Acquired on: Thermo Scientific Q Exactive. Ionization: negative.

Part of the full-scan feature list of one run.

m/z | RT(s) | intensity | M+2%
784.787 | 359 | 1.5e5 | 69
139.975 | 359 | 1.3e5 | -
240.952 | 359 | 1.1e5 | -
230.923 | 359 | 7.6e4 | -
121.039 | 359 | 3.3e5 | -
118.993 | 359 | 2.5e5 | -
114.980 | 359 | 1.6e5 | -
352.731 | 359 | 1.5e5 | -
172.985 | 359 | 1.3e5 | -
882.764 | 359 | 1.2e5 | -
453.896 | 359 | 9.4e4 | -
980.740 | 359 | 8.3e4 | -
746.832 | 359 | 7.6e4 | -
258.945 | 359 | 6.7e4 | -
884.763 | 359 | 6.6e4 | -
353.210 | 359 | 6.3e4 | -
258.970 | 359 | 5.8e4 | -
107.036 | 359 | 5.5e4 | -
156.968 | 360 | 3.3e5 | -
158.925 | 360 | 3.2e5 | -
157.930 | 360 | 1.9e5 | -
157.027 | 360 | 1.2e5 | -
157.025 | 360 | 1.2e5 | -
257.942 | 360 | 8.8e4 | -
143.978 | 360 | 6.7e4 | -
165.041 | 360 | 6.3e4 | -
97.977 | 360 | 2.0e5 | -
147.068 | 360 | 1.8e5 | -
255.100 | 360 | 1.4e5 | -
353.160 | 360 | 7.9e4 | -
412.957 | 361 | 9.1e4 | -
254.838 | 362 | 8.7e4 | -
148.063 | 362 | 4.7e4 | -
202.939 | 362 | 4.7e4 | -
158.925 | 362 | 2.0e5 | -
105.955 | 362 | 1.9e5 | -
199.170 | 362 | 1.5e5 | -
227.202 | 362 | 8.0e4 | -
623.573 | 362 | 7.6e4 | -
334.948 | 362 | 7.5e4 | -
